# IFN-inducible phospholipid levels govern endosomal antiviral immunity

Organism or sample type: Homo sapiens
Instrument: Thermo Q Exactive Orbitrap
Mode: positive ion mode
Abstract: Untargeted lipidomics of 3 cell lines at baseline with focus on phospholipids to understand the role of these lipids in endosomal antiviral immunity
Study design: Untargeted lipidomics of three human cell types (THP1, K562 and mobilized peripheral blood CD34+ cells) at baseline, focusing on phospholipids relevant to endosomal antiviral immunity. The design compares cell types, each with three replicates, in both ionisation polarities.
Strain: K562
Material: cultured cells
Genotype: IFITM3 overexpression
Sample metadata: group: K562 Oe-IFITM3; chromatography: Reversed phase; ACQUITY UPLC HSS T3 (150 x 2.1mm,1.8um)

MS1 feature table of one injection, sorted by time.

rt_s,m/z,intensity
589,250.061,1.2e4
589,736.528,1.2e4
590,270.957,2.7e4
590,749.531,1.5e4
590,222.015,1.1e4
590,211.012,1.1e4
590,702.578,1.1e4
590,544.457,6.7e4
590,772.584,6.2e4
590,155.148,5.3e4
590,132.133,2.5e4
590,362.900,1.2e4
590,418.989,9.7e3
592,368.389,3.9e4
592,788.518,3.4e4
592,766.573,2.5e4
592,289.932,1.3e4
592,218.045,1.2e4
592,328.186,1.1e4
592,165.965,1.0e4
592,237.041,5.4e4
592,201.976,4.4e4
592,704.558,3.0e4
592,208.991,2.6e4
592,219.040,1.6e4
592,730.537,1.5e4
592,192.007,1.4e4
592,546.487,1.4e4
592,516.966,1.3e4
592,155.133,1.2e4
592,286.238,1.2e4
592,140.991,1.1e4
592,199.956,1.1e4
592,150.128,1.1e4
592,186.168,1.1e4
592,372.319,1.0e4
594,300.946,8.1e4
594,756.551,6.2e4
594,202.969,5.9e4
594,705.527,3.3e4
594,718.573,3.0e4
594,753.588,2.9e4
594,792.589,2.3e4
594,169.177,1.9e4
594,578.903,1.3e4
594,183.194,1.3e4
594,197.211,1.1e4
594,156.079,1.1e4
594,700.572,8.4e4
594,742.574,5.2e4
594,841.528,2.5e4
594,260.928,2.1e4
594,780.629,1.2e4
594,237.185,1.0e4
595,382.949,2.9e4
595,159.042,1.2e4
596,127.125,3.6e4
596,834.599,3.3e4
596,746.510,2.9e4
596,169.163,2.2e4
596,556.530,1.9e4
596,447.396,1.0e4
597,772.525,4.2e4
597,798.541,4.0e4
597,840.525,2.3e4
597,952.522,2.2e4
597,783.068,1.4e4
597,692.519,1.3e4
597,842.526,1.1e4
597,141.103,1.1e4
597,155.148,6.0e4
597,700.528,4.9e4
597,178.050,3.9e4
597,730.574,3.3e4
597,818.638,3.0e4
597,184.073,2.9e4
597,163.968,2.0e4
597,877.525,1.8e4
597,853.479,1.8e4
597,880.498,1.4e4
597,278.128,1.4e4
597,769.592,1.3e4
597,272.258,1.2e4
597,244.139,1.2e4
597,706.572,1.1e4
597,200.201,1.1e4
597,177.978,1.1e4
597,644.932,1.0e4
599,792.553,4.5e4
599,794.507,1.1e4
599,879.495,1.0e4
599,198.198,9.8e3
599,387.180,9.7e3
599,515.008,2.1e4
601,740.520,5.2e4
601,776.559,4.6e4
601,535.434,3.3e4
601,832.582,2.7e4
601,530.478,2.7e4
601,434.963,1.6e4
601,384.334,1.3e4
601,733.621,5.8e4
601,483.441,5.7e4
601,748.585,5.0e4
601,505.423,3.8e4
601,495.441,3.4e4
601,500.467,2.0e4
601,732.589,1.4e4
601,235.250,1.3e4
601,503.409,1.2e4
601,249.267,1.0e4
602,547.400,5.2e4
602,893.560,4.3e4
602,141.134,3.4e4
602,738.543,3.3e4
602,132.134,2.2e4
602,634.577,1.8e4
603,536.165,7.4e4
603,538.520,6.8e4
603,790.533,6.0e4
603,520.509,4.8e4
603,596.573,4.1e4
603,560.501,3.8e4
603,538.163,2.2e4
603,134.145,1.1e4
603,155.134,1.0e4
603,184.003,9.0e3
604,726.543,5.3e4
604,764.558,2.8e4
604,197.194,1.3e4
604,475.378,1.3e4
604,132.145,1.2e4
604,244.191,1.1e4
604,816.551,4.3e4
604,755.613,3.7e4
604,556.494,2.6e4
604,788.517,2.4e4
606,730.620,3.3e4
606,561.448,1.9e4
606,285.242,1.2e4
606,250.061,9.9e3
606,253.216,1.3e4
606,765.560,1.3e4
606,211.012,1.2e4
606,150.128,1.1e4
608,203.034,2.4e4
608,660.541,1.5e4
608,156.033,1.1e4
608,714.544,1.1e4
608,134.118,1.0e4
608,812.616,8.8e4
608,718.574,4.1e4
608,530.982,3.2e4
608,222.015,1.2e4
608,213.966,1.2e4
609,497.456,2.4e4
609,169.163,2.3e4
609,158.011,2.1e4
609,509.456,1.9e4
609,549.449,1.7e4
609,604.530,1.7e4
609,399.326,1.4e4
609,496.900,1.2e4
609,250.903,1.1e4
609,263.066,1.0e4
609,139.131,1.0e4
610,540.535,8.1e4
610,732.554,7.2e4
610,517.425,6.5e4
610,728.603,6.1e4
610,720.589,5.9e4
610,238.036,5.8e4
610,766.572,4.4e4
610,238.061,3.9e4
610,433.005,3.0e4
610,562.517,2.1e4
610,800.616,2.0e4
610,628.959,1.9e4
610,544.494,1.6e4
610,155.165,1.4e4
610,222.065,1.2e4
610,197.211,1.0e4
610,310.310,1.0e4
610,140.038,1.0e4
611,770.568,6.5e4
611,204.995,6.4e4
611,155.148,5.7e4
611,776.558,4.6e4
611,582.510,2.7e4
611,351.002,2.4e4
611,660.593,1.7e4
611,587.465,1.7e4
611,311.258,1.4e4
612,613.515,2.0e4
612,740.556,1.5e4
612,387.181,1.2e4
612,853.564,1.2e4
612,424.363,1.0e4
612,288.254,9.5e3
613,724.525,9.3e4
613,768.587,5.6e4
613,226.023,3.4e4
613,194.960,2.4e4
613,180.045,1.6e4
613,820.622,1.6e4
613,640.587,1.6e4
613,570.509,1.5e4
613,186.995,9.0e4
613,218.943,5.3e4
613,254.983,2.7e4
613,302.944,1.2e4
613,466.176,1.1e4
613,227.206,1.1e4
613,420.319,9.9e3
615,206.992,3.8e4
615,794.604,3.1e4
615,132.133,2.4e4
615,249.240,1.7e4
615,292.876,1.7e4
615,249.243,1.6e4
615,278.288,1.5e4
615,133.144,1.3e4
615,634.541,1.2e4
615,156.042,1.0e4
615,155.107,9.0e3
615,774.541,6.5e4
615,742.619,5.9e4
615,770.605,5.5e4
615,155.160,5.0e4
615,784.582,4.2e4
615,759.638,2.7e4
615,618.545,2.6e4
615,227.212,1.2e4
615,154.123,1.2e4
616,800.556,5.0e4
616,589.495,2.4e4
616,796.620,2.1e4
616,869.560,1.6e4
616,132.145,1.2e4
616,792.588,1.1e4
616,165.965,1.1e4
617,750.539,3.8e4
617,632.561,2.7e4
617,228.022,2.3e4
617,822.634,1.5e4
617,553.423,1.4e4
617,241.086,1.0e4
617,784.617,9.4e3
618,895.575,5.9e4
618,785.652,3.2e4
618,826.572,1.3e4
618,596.525,1.3e4
618,181.979,1.1e4
619,558.509,6.7e4
619,811.667,5.2e4
619,790.531,3.6e4
619,658.561,3.2e4
619,605.548,2.6e4
619,846.669,2.0e4
619,235.228,1.9e4
619,836.614,1.8e4
619,548.914,1.4e4
620,814.631,7.4e4
620,523.472,5.9e4
620,563.465,5.5e4
620,772.584,4.3e4
620,225.002,2.2e4
620,758.605,2.2e4
620,244.034,1.6e4
620,285.242,1.6e4
620,511.472,1.4e4
620,449.149,1.3e4
620,756.635,6.5e4
620,132.133,2.2e4
620,916.603,1.5e4
622,716.559,4.7e4
622,656.459,3.5e4
622,760.621,2.2e4
622,169.177,2.0e4
622,227.001,1.9e4
622,716.425,1.6e4
622,266.173,1.3e4
622,263.066,1.3e4
622,278.128,1.2e4
622,150.128,1.2e4
622,503.377,1.1e4
622,754.572,5.8e4
622,566.551,5.2e4
622,610.576,3.5e4
622,701.409,2.9e4
622,548.540,2.6e4
622,169.163,2.5e4
622,263.091,2.2e4
622,190.012,2.0e4
622,532.940,1.4e4
622,227.201,1.4e4
622,641.534,1.3e4
622,612.984,1.3e4
622,177.978,1.2e4
622,175.955,1.2e4
622,282.097,9.6e3
623,584.525,6.9e4
623,155.148,6.1e4
623,224.026,5.7e4
623,549.488,2.8e4
623,255.018,2.7e4
623,972.731,2.5e4
623,611.428,2.1e4
623,545.457,1.9e4
623,776.614,1.7e4
623,758.645,1.4e4
623,311.258,1.4e4
623,258.138,1.2e4
623,174.128,1.1e4
624,490.426,5.7e4
624,223.006,3.6e4
624,589.480,3.3e4
624,473.399,3.0e4
624,235.228,1.6e4
624,690.566,1.3e4
625,369.429,4.7e4
625,169.176,2.0e4
625,286.970,1.1e4
625,158.118,9.1e3
625,636.592,8.4e4
625,610.541,7.2e4
625,615.496,3.1e4
625,248.065,2.6e4
625,425.287,1.1e4
627,575.503,1.7e4
627,155.134,1.2e4
627,780.592,4.6e4
627,512.504,4.2e4
627,636.556,4.0e4
627,537.488,3.7e4
627,577.480,3.6e4
627,299.258,1.8e4
629,590.548,9.3e4
629,626.619,8.2e4
629,572.525,4.5e4
629,704.557,4.1e4
629,663.611,2.9e4
629,242.036,2.5e4
629,799.669,1.9e4
629,217.105,1.1e4
629,183.010,1.1e4
629,641.546,7.8e4
629,605.475,5.6e4
629,224.001,3.4e4
629,684.613,2.9e4
629,235.987,2.3e4
629,802.632,1.7e4
629,227.996,1.5e4
629,141.148,1.4e4
630,794.605,2.0e4
630,657.461,2.0e4
630,203.971,1.9e4
630,603.493,1.2e4
631,603.462,9.2e4
631,136.940,6.7e4
631,662.608,5.4e4
631,598.541,3.2e4
631,202.974,3.1e4
631,774.539,2.2e4
631,770.650,1.8e4
631,661.515,1.7e4
631,625.444,1.5e4
631,154.123,1.1e4
631,515.426,1.1e4
631,162.128,1.1e4
631,222.065,9.5e3
632,127.127,3.3e4
632,565.567,2.1e4
632,159.042,1.2e4
632,217.001,9.7e3
632,810.683,8.6e4
632,756.589,3.8e4
632,770.605,1.4e4
632,213.966,1.2e4
634,141.133,4.9e4
634,748.620,4.5e4
634,835.666,3.9e4
634,806.647,3.1e4
634,832.661,2.7e4
634,169.163,2.5e4
634,854.583,1.4e4
634,168.158,1.2e4
634,686.592,6.7e4
634,646.525,3.1e4
634,774.600,2.4e4
634,251.201,1.8e4
634,687.553,1.6e4
634,255.195,1.1e4
636,684.203,6.0e4
636,796.617,3.3e4
636,664.623,2.9e4
636,691.547,2.8e4
636,809.651,2.5e4
636,155.175,1.6e4
636,669.566,1.6e4
